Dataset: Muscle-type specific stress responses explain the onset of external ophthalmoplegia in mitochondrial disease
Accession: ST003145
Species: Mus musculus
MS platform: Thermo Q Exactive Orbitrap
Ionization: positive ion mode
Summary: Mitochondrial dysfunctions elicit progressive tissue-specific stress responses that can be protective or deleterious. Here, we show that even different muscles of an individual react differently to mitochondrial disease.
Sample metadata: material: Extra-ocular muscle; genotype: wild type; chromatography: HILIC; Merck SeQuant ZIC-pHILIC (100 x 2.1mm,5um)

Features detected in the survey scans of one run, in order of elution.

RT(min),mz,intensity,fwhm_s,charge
2.87,220.154,8.1e5,10,-
2.87,184.133,8.1e5,29,-
2.87,95.085,8.0e5,10,-
2.87,145.086,7.9e5,7,-
2.87,182.081,7.6e5,16,-
2.87,240.180,7.5e5,3,-
2.87,129.055,7.1e5,8,-
2.87,210.089,6.8e5,5,-
2.87,247.117,6.5e5,9,-
2.87,197.081,6.1e5,31,-
2.87,294.154,5.5e5,8,-
2.87,128.071,5.5e5,12,-
2.87,181.086,5.3e5,30,-
2.87,125.096,5.3e5,33,-
2.87,185.128,5.3e5,15,-
2.87,107.070,5.2e5,16,-
2.87,198.112,5.0e5,13,-
2.87,193.107,4.8e5,21,-
2.87,116.071,4.6e5,35,-
2.87,280.139,4.5e5,12,-
2.87,56.050,4.4e5,6,-
2.87,184.097,4.4e5,9,-
2.87,206.139,4.4e5,23,-
2.87,171.065,4.1e5,10,-
2.87,163.096,3.3e5,10,-
2.87,162.112,3.2e5,21,-
2.87,214.107,3.2e5,7,-
2.87,125.060,2.2e5,14,-
2.89,247.246,1.6e6,22,-
2.89,152.128,1.4e6,7,-
2.89,174.113,1.4e6,14,-
2.89,129.091,1.4e6,16,-
2.89,74.060,1.4e6,22,-
2.89,207.123,1.4e6,8,-
2.89,168.102,1.3e6,9,-
2.89,124.076,1.1e6,14,-
2.89,142.086,1.1e6,8,-
2.89,152.071,9.9e5,6,-
2.89,144.102,9.4e5,22,-
2.89,131.070,7.2e5,9,-
2.89,215.091,6.9e5,9,-
2.89,116.107,6.9e5,31,-
2.89,238.128,6.6e5,7,-
2.89,85.065,6.0e5,27,-
2.89,366.167,5.8e5,5,-
2.89,185.092,5.8e5,3,-
2.89,248.222,5.0e5,15,-
2.89,111.080,4.7e5,14,-
2.89,154.086,4.6e5,9,-
2.89,178.086,4.6e5,14,-
2.89,201.123,4.4e5,9,-
2.89,378.071,4.1e5,5,-
2.89,150.091,4.1e5,13,-
2.89,440.204,3.8e5,6,-
2.89,203.139,3.8e5,7,-
2.89,250.128,3.5e5,9,-
2.89,180.065,3.3e5,7,-
2.89,286.201,3.1e5,6,-
2.89,240.123,2.9e5,6,-
2.89,225.123,2.8e5,12,-
2.91,162.058,1.1e6,17,-
2.91,210.149,7.2e5,46,-
2.91,304.212,6.3e5,10,-
2.91,251.149,5.9e5,12,-
2.91,175.096,4.5e5,24,-
2.91,227.212,3.7e5,3,-
2.91,158.081,3.1e5,15,-
2.91,113.060,2.8e5,7,-
2.92,180.069,1.0e6,14,-
2.92,172.097,5.0e5,14,-
2.92,222.112,3.0e5,30,-
2.94,100.076,2.0e6,22,-
2.94,119.090,1.3e6,48,-
2.94,148.060,4.8e5,16,-
2.94,86.096,2.0e5,67,-
2.96,86.060,4.8e5,44,-
2.96,93.055,3.7e5,20,-
2.96,82.065,3.5e5,25,-
2.96,123.117,1.9e5,25,-
2.96,301.205,1.7e5,9,-
2.98,174.143,2.1e5,12,-
2.98,141.055,2.0e5,16,-
3.00,343.172,9.3e5,14,1
3.00,110.096,3.6e5,26,-
3.00,99.044,2.3e5,18,-
3.00,123.057,2.3e5,9,-
3.00,196.154,1.9e5,19,-
3.00,176.107,1.8e5,8,-
3.00,336.156,1.8e5,6,-
3.00,214.107,1.5e5,14,-
3.00,155.081,1.3e5,18,-
3.00,118.123,1.1e5,49,-
3.02,102.091,1.1e6,34,-
3.02,176.092,7.1e5,14,-
3.02,158.096,1.3e5,15,-
3.02,192.133,1.1e5,19,-
3.04,239.079,1.7e5,19,-
3.04,132.077,1.4e5,30,-
3.04,200.201,1.2e5,9,-
3.04,290.196,1.2e5,20,-
3.06,226.084,1.1e6,36,-
3.06,322.141,4.0e5,15,-
3.06,160.076,3.6e5,36,-
3.06,159.065,3.4e5,16,-
3.06,136.076,2.7e5,36,-
3.06,123.040,2.6e5,32,-
3.06,183.030,1.9e5,16,-
3.06,306.263,9.8e4,33,-
3.08,139.123,2.5e5,37,-
3.08,106.086,2.5e5,40,-
3.08,336.070,1.8e5,13,-
3.08,146.060,1.8e5,41,-
3.08,172.169,1.4e5,40,-
3.08,383.399,1.3e5,23,-
3.08,120.090,1.1e5,34,-
3.08,163.075,1.1e5,35,-
3.08,178.107,1.0e5,18,-
3.10,192.152,7.7e5,15,-
3.10,110.060,4.9e5,37,-
3.10,225.131,2.6e5,27,-
3.10,134.081,2.4e5,12,-
3.10,186.185,2.4e5,15,-
3.10,139.050,1.4e5,9,-
3.10,64.016,1.2e5,39,-
3.10,144.138,1.1e5,25,-
3.10,145.097,1.1e5,11,-
3.12,194.085,1.4e6,40,-
3.12,75.100,3.9e5,68,-
3.12,298.097,3.1e5,15,-
3.12,199.073,2.1e5,9,-
3.12,257.134,1.9e5,12,-
3.12,192.174,1.6e5,11,-
3.12,347.225,1.2e5,9,-
3.12,181.018,1.1e5,14,-
3.12,189.131,1.1e5,20,-
3.12,132.066,1.1e5,37,-
3.12,119.083,8.0e4,34,-
3.14,213.098,7.0e5,47,-
3.14,214.091,5.4e5,53,-
3.14,361.196,1.8e5,19,-
3.14,192.139,8.9e4,23,-
3.14,227.087,8.5e4,7,-
3.16,97.991,1.9e5,23,-
3.16,182.165,1.7e5,14,-
3.16,141.113,1.3e5,19,-
3.16,145.122,1.1e5,7,-
3.18,192.169,6.0e5,12,-
3.18,250.051,4.8e5,46,-
3.18,234.077,3.8e5,48,-
3.18,358.207,2.0e5,20,-
3.18,95.060,1.7e5,54,-
3.18,59.073,1.5e5,30,-
3.18,217.155,1.2e5,16,-
3.18,213.094,8.6e4,6,-
3.20,169.076,1.7e5,32,-
3.20,164.067,1.4e5,26,-
3.20,214.099,9.2e4,15,-
3.22,224.128,1.2e6,55,-
3.22,150.112,4.2e5,37,-
3.22,143.082,1.8e5,48,-
3.24,139.018,3.4e5,35,-
3.24,159.113,8.3e4,14,-
3.26,112.087,5.9e5,46,-
3.26,72.081,5.0e5,65,-
3.26,58.065,2.8e5,5,-
3.26,113.107,2.5e5,28,-
3.26,242.100,2.0e5,13,-
3.26,284.197,1.5e5,18,-
3.26,131.081,1.0e5,19,-
3.26,210.196,1.0e5,33,-
3.26,67.054,8.5e4,15,-
3.26,120.066,8.1e4,11,-
3.26,87.080,8.1e4,21,-
3.28,208.064,1.1e5,9,-
3.30,172.119,2.4e5,51,-
3.30,83.049,8.3e4,13,-
3.31,224.149,1.7e5,20,-
3.33,59.061,1.8e6,13,-
3.33,124.059,1.6e6,7,-
3.33,314.232,1.8e5,33,-
3.33,170.089,1.6e5,21,-
3.33,115.123,1.3e5,33,-
3.33,279.159,1.2e5,56,-
3.33,312.201,1.1e5,12,-
3.35,61.040,4.0e5,68,-
3.35,123.050,1.9e5,7,-
3.35,386.290,1.7e5,27,-
3.35,384.274,1.5e5,23,-
3.35,147.065,8.6e4,12,-
3.37,123.059,3.2e5,7,-
3.37,188.100,1.4e5,23,-
3.37,227.127,1.2e5,21,-
3.37,335.169,1.1e5,8,-
3.37,211.152,1.1e5,18,-
3.37,536.165,9.5e4,13,-
3.37,360.274,9.3e4,20,-
3.37,353.180,9.2e4,15,-
3.37,196.133,8.6e4,25,-
3.39,402.212,4.5e5,19,-
3.39,426.321,2.5e5,21,-
